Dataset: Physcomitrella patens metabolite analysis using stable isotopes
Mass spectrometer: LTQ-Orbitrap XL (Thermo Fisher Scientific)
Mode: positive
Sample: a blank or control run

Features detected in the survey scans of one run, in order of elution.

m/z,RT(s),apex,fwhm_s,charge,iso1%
595.154,3052,5.9e3,13,-,-
244.191,3055,1.2e4,192,-,-
622.380,3055,6.6e3,324,-,-
490.265,3058,1.2e4,423,-,-
572.416,3058,1.2e4,229,-,-
546.400,3058,1.2e4,237,-,-
578.206,3058,8.0e3,24,-,-
638.375,3058,6.5e3,135,-,-
197.117,3058,6.1e3,40,-,-
650.375,3058,5.8e3,29,-,-
498.291,3058,5.8e3,52,-,-
608.328,3058,5.4e3,26,-,-
558.328,3058,5.2e3,26,-,-
431.179,3060,1.5e4,39,-,-
532.421,3060,7.4e3,189,-,-
343.212,3060,5.0e3,21,-,-
408.223,3063,1.3e4,284,-,-
560.379,3063,1.2e4,284,-,-
574.431,3063,1.1e4,245,-,-
664.390,3063,8.9e3,97,-,-
642.576,3063,7.9e3,205,-,-
685.187,3063,7.1e3,110,-,-
346.186,3063,7.1e3,45,-,-
215.128,3063,6.9e3,88,-,-
284.295,3063,6.4e3,21,-,-
610.343,3063,5.9e3,42,-,-
362.254,3063,5.6e3,24,-,-
198.411,3065,9.8e3,18,-,-
658.453,3065,7.9e3,276,-,-
646.416,3065,7.6e3,346,-,-
732.526,3065,6.3e3,24,-,-
174.953,3065,5.7e3,24,-,-
718.437,3065,4.9e3,18,-,-
341.305,3068,1.6e4,16,-,-
466.265,3068,1.5e4,402,-,-
172.956,3068,1.5e4,115,-,-
544.385,3068,1.2e4,149,-,-
323.295,3068,1.0e4,16,-,-
600.411,3068,8.7e3,154,-,-
546.436,3068,8.3e3,32,-,-
732.490,3068,7.7e3,18,-,-
530.296,3068,7.4e3,126,-,-
538.286,3068,7.1e3,151,-,-
330.228,3068,7.0e3,37,-,-
612.447,3068,6.8e3,189,-,-
516.281,3068,6.7e3,37,-,-
676.463,3068,6.6e3,58,-,-
504.390,3068,6.6e3,45,-,-
402.212,3068,6.5e3,73,-,-
570.400,3068,6.5e3,322,-,-
372.275,3068,6.1e3,26,-,-
700.499,3068,6.1e3,39,-,-
358.222,3068,6.0e3,70,-,-
488.270,3068,5.1e3,29,-,-
686.448,3068,4.8e3,18,-,-
562.322,3071,1.1e4,230,-,-
672.468,3071,8.8e3,271,-,-
730.510,3071,6.5e3,81,-,-
656.226,3073,1.2e4,432,-,-
649.124,3073,1.0e4,194,-,-
421.379,3073,9.6e3,10,-,-
474.379,3073,8.0e3,292,-,-
398.239,3073,7.9e3,210,-,-
498.379,3073,7.9e3,121,-,-
670.468,3073,7.2e3,44,-,-
141.959,3073,6.9e3,29,-,-
718.510,3073,6.7e3,86,-,-
616.369,3073,6.4e3,31,-,-
572.343,3073,6.1e3,24,-,-
344.243,3073,5.9e3,37,-,-
678.406,3073,5.7e3,24,-,-
1073.309,3073,4.9e3,21,-,-
336.202,3076,1.5e4,338,-,-
548.307,3076,1.1e4,431,-,-
530.333,3076,1.0e4,372,-,-
338.342,3076,9.0e3,191,-,-
482.260,3076,8.0e3,205,-,-
372.238,3076,6.2e3,18,-,-
400.269,3076,5.2e3,13,-,-
634.343,3076,5.2e3,23,-,-
528.302,3079,6.8e3,39,-,-
556.385,3079,6.1e3,24,-,-
590.317,3079,4.7e3,21,-,-
464.249,3084,1.1e4,407,-,-
598.431,3084,7.8e3,229,-,-
460.363,3084,6.5e3,13,-,-
731.245,3084,6.5e3,31,-,-
341.196,3084,5.6e3,31,-,-
336.326,3086,8.3e3,13,-,-
203.128,3086,6.5e3,16,-,-
267.159,3086,5.6e3,26,-,-
185.117,3089,1.5e4,54,-,-
742.195,3089,1.2e4,94,-,-
590.390,3089,1.1e4,282,-,-
461.330,3089,1.0e4,239,-,-
699.596,3089,8.7e3,83,-,-
432.223,3089,8.4e3,202,-,-
618.348,3089,7.6e3,44,-,-
394.353,3089,7.2e3,31,-,-
183.102,3089,6.7e3,16,-,-
